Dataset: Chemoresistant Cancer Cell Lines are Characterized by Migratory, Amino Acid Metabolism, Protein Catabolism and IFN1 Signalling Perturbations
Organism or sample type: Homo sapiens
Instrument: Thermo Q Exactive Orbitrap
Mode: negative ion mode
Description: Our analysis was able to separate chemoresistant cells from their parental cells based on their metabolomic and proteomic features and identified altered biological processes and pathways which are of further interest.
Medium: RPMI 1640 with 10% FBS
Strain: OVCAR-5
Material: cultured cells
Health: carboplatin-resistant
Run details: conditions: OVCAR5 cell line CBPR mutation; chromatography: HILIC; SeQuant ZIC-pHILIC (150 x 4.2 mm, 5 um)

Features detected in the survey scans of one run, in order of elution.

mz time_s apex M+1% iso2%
448.3063 244 1.5e6 - -
565.8443 246 2.3e6 - -
354.0020 247 2.5e6 - -
223.1303 247 2.0e6 - -
429.3025 247 1.8e6 - -
986.7376 248 2.0e6 - -
155.1435 249 2.0e6 - -
482.9062 250 2.1e6 - -
532.4293 250 1.8e6 - -
265.0695 252 2.4e6 - -
201.0701 253 2.5e6 - -
281.2483 253 1.4e6 - -
358.3033 253 1.2e6 - -
129.0918 254 1.6e6 - -
187.0066 255 1.5e6 - -
318.7231 255 1.4e6 - -
819.5577 255 1.0e6 - -
386.2980 255 8.9e5 - -
336.3261 255 8.8e5 - -
232.7631 256 2.4e6 - -
847.5892 256 1.9e6 - -
540.4145 256 6.0e5 - -
740.4954 257 1.2e6 - -
494.5918 257 9.9e5 - -
159.1024 258 8.1e5 - -
818.5535 259 1.9e6 - -
432.9871 259 6.7e5 - -
228.2040 259 6.1e5 - -
418.3161 260 5.4e5 - -
556.3241 261 1.3e6 - -
848.5928 261 9.5e5 - -
374.7317 261 8.2e5 - -
171.1022 261 4.5e5 - -
234.7614 262 1.6e6 - -
492.5940 262 1.4e6 - -
257.2052 262 1.3e6 - -
490.5956 262 1.1e6 - -
363.7330 262 1.0e6 - -
238.1078 262 8.0e5 - -
156.0663 263 1.7e6 - -
739.4953 263 1.6e6 - -
201.1032 263 1.0e6 - -
289.1016 263 9.8e5 - -
242.1750 263 8.0e5 - -
516.3298 263 7.5e5 - -
201.1068 264 2.3e6 - -
571.8393 264 7.9e5 - -
613.4482 265 1.7e6 - -
201.2256 265 1.5e6 - -
202.1328 265 1.5e6 - -
202.1206 265 1.4e6 - -
352.0033 265 1.3e6 - -
365.7313 265 1.3e6 - -
202.5943 265 1.1e6 - -
201.0965 265 1.0e6 - -
203.8238 265 9.0e5 - -
231.1232 265 7.5e5 - -
159.8864 266 1.2e6 - -
287.7970 267 1.1e6 - -
161.8839 267 7.5e5 - -
171.1023 267 5.6e5 - -
201.1135 268 2.6e6 - -
568.4467 268 7.8e5 - -
301.7934 268 5.8e5 - -
318.7234 269 7.1e5 - -
200.9989 269 6.2e5 - -
542.3458 269 5.8e5 - -
141.9205 269 4.5e5 - -
330.2730 269 3.9e5 - -
563.5597 270 2.2e6 - -
230.7662 270 1.3e6 - -
806.5897 270 6.4e5 - -
778.5580 270 4.4e5 - -
470.6312 271 2.0e6 - -
98.9336 271 1.9e6 - -
561.5618 271 1.7e6 - -
565.5582 271 1.7e6 - -
478.6241 271 1.4e6 - -
214.7970 271 8.3e5 - -
123.9063 271 3.7e5 - -
118.8969 272 1.4e6 - -
210.8628 272 4.8e5 - -
654.4913 272 5.6e5 - -
236.7587 272 4.6e5 - -
822.5760 272 3.8e5 - -
296.7801 272 3.5e5 - -
464.3006 273 1.0e6 - -
567.5562 273 6.3e5 - -
154.0871 273 4.7e5 - -
794.5454 273 2.5e5 - -
178.0869 274 9.3e5 - -
231.5889 274 9.1e5 - -
189.1131 274 8.9e5 - -
157.0866 274 8.9e5 - -
174.0226 274 7.6e5 - -
372.1558 274 6.8e5 - -
461.7136 274 6.0e5 - -
652.4927 274 5.9e5 - -
315.1808 274 5.3e5 - -
149.0605 274 5.1e5 - -
169.0868 274 5.0e5 - -
583.5231 274 3.5e5 - -
273.1701 274 3.1e5 - -
229.1341 274 3.0e5 - -
480.6218 274 2.7e5 - -
223.8097 274 2.7e5 - -
376.1329 275 2.4e6 22 -
285.7987 275 2.4e6 - -
513.1535 275 2.0e6 19 -
241.1190 275 1.9e6 - -
236.0925 275 1.8e6 - -
305.7627 275 1.6e6 - -
182.0456 275 1.4e6 - -
301.7670 275 1.3e6 - -
357.0609 275 1.3e6 - -
227.5490 275 1.2e6 - -
392.6976 275 1.2e6 - -
171.0660 275 1.1e6 - -
211.0578 275 1.1e6 - -
203.8677 275 1.0e6 - -
394.6951 275 9.6e5 - -
243.1597 275 8.3e5 - -
526.1862 275 8.0e5 - -
494.5913 275 7.9e5 - -
205.8665 275 7.6e5 - -
323.1060 275 7.5e5 - -
257.1758 275 7.3e5 - -
376.7296 275 6.9e5 - -
206.0821 275 6.1e5 - -
233.1027 275 5.8e5 - -
390.6985 275 5.7e5 - -
483.6278 275 5.0e5 - -
187.0972 275 4.9e5 - -
185.0816 275 4.6e5 - -
307.7608 275 4.2e5 - -
301.9788 275 4.2e5 - -
173.1180 275 4.1e5 - -
581.5254 275 3.9e5 - -
213.0765 275 3.9e5 - -
143.0711 275 3.8e5 - -
145.0868 275 3.8e5 - -
227.1284 275 3.7e5 - -
261.1351 275 3.4e5 - -
463.6634 275 3.4e5 - -
292.8007 275 3.4e5 - -
229.1441 275 3.3e5 - -
215.1287 275 3.2e5 - -
303.7650 276 2.2e6 - -
516.0297 276 1.8e6 34 60
283.8004 276 1.6e6 - -
579.9509 276 1.3e6 28 38
577.9530 276 1.3e6 - -
257.5124 276 1.2e6 23 -
423.1219 276 1.1e6 - -
157.0504 276 5.5e5 - -
266.4783 276 5.4e5 - -
158.0820 276 5.3e5 - -
267.4777 276 5.2e5 - -
515.0241 276 4.5e5 - -
396.6930 276 3.4e5 - -
296.7970 276 2.8e5 - -
101.0605 276 2.7e5 - -
302.9777 276 2.4e5 - -
578.9472 277 9.5e5 - -
576.9458 277 6.1e5 - -
254.6976 277 4.3e5 - -
289.4723 277 3.7e5 - -
288.1560 278 7.8e5 - -
328.1513 279 2.8e5 - -
469.1164 282 3.6e5 - -
373.2237 282 3.5e5 - -
471.1140 282 2.5e5 - -
138.8598 282 2.4e5 - -
436.1407 282 2.5e5 - -
479.1956 283 1.0e6 25 -
185.6070 283 5.0e5 - -
98.9666 283 2.3e5 - -
393.2003 284 2.3e5 - -
201.1849 286 3.0e5 - -
139.0068 286 3.0e5 - -
201.1187 286 2.6e5 - -
205.8004 286 2.5e5 - -
96.9695 287 5.5e5 - -
433.1395 289 2.3e6 22 42
98.9336 289 1.9e6 - -
159.8865 289 1.5e6 - -
236.7585 289 9.0e5 - -
351.1015 290 5.1e5 - -
308.1148 290 2.8e5 - -
234.7611 291 2.2e6 - -
294.8194 291 2.5e5 - -
230.7660 292 1.6e6 - -
613.3880 292 6.0e5 43 -
465.1805 292 3.8e5 - -
185.1054 292 2.3e6 - -
289.9649 292 2.8e5 - -
228.1261 292 2.4e5 - -
205.7950 293 3.6e5 - -
201.1802 293 3.0e5 - -
224.8017 293 2.3e5 - -
675.3880 294 3.5e5 - -
122.8980 296 8.8e5 - -
205.7997 297 4.1e5 - -
614.3913 297 2.5e5 - -
203.8187 298 3.4e5 - -
89.0248 299 1.6e6 - -
216.7951 299 1.1e6 - -
116.0715 299 3.5e5 - -
212.7998 300 1.4e6 - -
119.9072 300 2.9e5 - -
201.1745 300 2.3e5 - -
214.7976 301 2.0e6 - -
216.8598 301 2.7e5 - -
218.7927 302 4.1e5 - -
117.9102 302 3.1e5 - -
163.8817 302 2.8e5 - -
257.7847 302 2.3e5 - -
161.8843 303 1.0e6 - -
297.7659 303 8.4e5 - -
205.8117 303 5.2e5 - -
394.6604 303 3.4e5 - -
293.7703 303 8.4e5 - -
196.8317 303 5.4e5 - -
130.0871 304 1.2e6 - -
100.9854 304 6.6e5 - -
305.7279 304 4.3e5 - -
186.8715 304 2.8e5 - -
303.7301 305 6.1e5 - -
323.6936 305 2.9e5 - -
201.1297 306 4.5e5 - -
294.7300 306 3.6e5 - -
296.7278 306 2.7e5 - -
313.7328 306 2.3e5 - -
205.8000 310 2.8e5 - -
172.9910 311 1.8e6 - -
299.7631 311 2.8e5 - -
265.0693 311 2.8e5 - -
188.8697 311 2.6e5 - -
204.8380 312 6.9e5 - -
295.7682 313 1.4e6 - -
203.8537 313 4.5e5 - -
205.8519 313 5.7e5 - -
299.0473 313 4.1e5 - -
321.6960 313 2.8e5 - -
98.9336 314 2.3e6 - -
294.7993 314 3.9e5 - -
167.0575 314 2.9e5 - -
168.0497 314 2.5e5 - -
201.1689 316 6.4e5 - -
201.1809 316 5.1e5 - -
263.0706 316 5.0e5 - -
201.1238 316 4.9e5 - -
205.8056 316 3.9e5 - -
294.8205 316 3.1e5 - -
203.8081 316 3.0e5 - -
170.9966 316 2.7e5 - -
201.1124 317 3.9e5 - -
205.7934 317 2.6e5 - -
301.0454 319 3.5e5 - -
477.6280 319 2.4e5 - -
201.1298 320 5.1e5 - -
256.7997 320 2.5e5 - -
205.8163 323 4.4e5 - -
388.6954 323 3.5e5 - -
203.8784 323 2.3e5 - -
201.1747 324 3.2e5 - -
321.6961 324 2.5e5 - -
392.6628 325 3.0e5 - -
463.7116 326 4.2e5 - -
174.9856 327 8.7e5 - -
201.1183 327 3.1e5 - -
283.8483 330 1.7e6 - -
205.7995 330 3.0e5 - -
203.8021 330 2.7e5 - -
205.8579 330 2.6e5 - -
201.1856 330 2.6e5 - -
203.8596 330 2.3e5 - -
307.7257 331 2.8e5 - -
198.8294 332 2.6e5 - -
370.7823 333 1.4e6 - -
113.9887 333 5.4e5 - -
285.8465 333 4.8e5 - -
143.9186 333 4.4e5 - -
301.7323 333 3.5e5 - -
299.7631 333 2.5e5 - -
307.7606 333 2.4e5 - -
188.9035 333 2.4e5 - -
281.8502 333 2.3e6 - -
300.7582 333 1.0e6 - -
141.9205 333 8.9e5 - -
296.7278 333 2.4e5 - -
201.1822 333 2.3e5 - -
461.7137 334 5.9e5 - -
136.9279 334 3.2e5 - -
625.3262 335 7.2e5 32 -
452.3312 335 6.8e5 - -
89.9408 335 4.0e5 - -
390.7250 335 2.4e5 - -
639.3422 336 2.8e5 - -
488.5988 336 2.7e5 - -
385.7216 336 2.4e5 - -
178.8657 337 8.5e5 - -
232.8512 338 4.3e5 - -
201.9179 338 2.8e5 - -
98.9336 339 2.5e6 - -
176.8676 339 9.7e5 - -
248.8192 339 3.4e5 - -
581.5262 339 2.5e5 - -
465.6601 339 2.5e5 - -
374.7789 340 7.4e5 - -
386.6978 341 7.6e5 - -
304.7938 341 2.6e5 - -
819.5570 341 2.4e5 - -
230.8529 342 6.3e5 - -
386.7968 342 6.3e5 - -
194.8338 342 5.0e5 - -
382.7014 342 4.6e5 - -
290.0125 342 2.5e5 - -
115.0762 343 3.7e5 - -
299.8618 343 2.7e5 - -
516.3292 343 2.6e5 - -
587.2003 343 2.5e5 - -
202.1082 344 5.3e5 - -
89.9408 344 4.2e5 - -
350.1173 344 4.2e5 - -
475.7290 344 2.5e5 - -
242.1863 344 2.4e5 - -
321.6962 344 2.2e5 - -
372.7805 345 1.7e6 - -
295.8655 345 1.1e6 - -
297.8636 345 1.0e6 - -
217.1442 345 9.1e5 - -
127.0398 345 8.3e5 - -
384.7983 345 5.0e5 - -
171.0659 345 4.0e5 - -
459.7151 345 3.5e5 - -
131.0711 346 3.4e5 - -
388.7946 346 2.8e5 - -
135.0449 346 2.6e5 - -
288.1562 346 2.5e5 - -
206.0819 346 2.3e5 - -
98.9335 347 2.2e6 - -
158.0819 347 4.2e5 - -
289.9649 347 3.4e5 - -
291.9625 347 2.8e5 - -
241.1191 347 2.5e5 - -
294.8097 350 3.2e5 - -
203.8022 350 2.8e5 - -
205.8579 350 2.4e5 - -
250.8168 352 3.4e5 - -
203.8082 354 2.8e5 - -
144.9752 355 4.1e5 - -
205.8116 355 4.0e5 - -
190.0541 356 7.3e5 - -
89.9407 359 4.8e5 - -
294.7300 359 3.2e5 - -
186.9054 361 4.8e5 - -
205.8164 361 2.6e5 - -
178.0506 362 1.3e6 - -
98.9336 364 2.2e6 - -
294.7825 364 2.3e5 - -
389.6909 365 1.6e6 - -
89.9406 367 5.0e5 - -
475.6297 367 4.5e5 - -
203.8140 367 2.9e5 - -
188.9860 368 4.4e5 - -
296.7279 368 2.5e5 - -
383.7383 370 2.6e5 - -
413.0234 370 2.5e5 - -
384.6999 371 8.2e5 - -
407.6562 371 4.6e5 - -
477.6273 372 2.5e5 - -
171.8713 373 1.6e6 - -
478.6236 376 1.3e6 - -
188.9035 376 2.5e5 - -
308.1150 378 4.5e5 - -
187.8844 380 3.9e5 - -
108.9960 380 2.8e5 - -
307.1117 381 2.3e6 - -
473.6315 381 4.2e5 - -
229.1322 381 3.3e5 - -
351.1016 382 8.2e5 - -
169.8731 387 1.7e6 - -
119.9513 387 1.6e6 - -
379.7469 387 1.6e6 - -
217.8955 388 8.6e5 - -
302.8317 389 1.7e6 - -
306.8281 389 1.1e6 - -
468.6796 389 5.4e5 - -
470.6768 389 4.8e5 - -
391.7646 389 4.6e5 - -
559.6067 389 2.4e5 - -
288.8163 390 2.5e6 - -
292.8129 390 1.5e6 - -
153.8782 390 8.0e5 - -
393.7626 390 6.9e5 - -
452.6656 390 3.4e5 - -
466.6812 390 2.5e5 - -
561.5621 391 2.0e6 - -
189.8371 391 1.7e6 - -
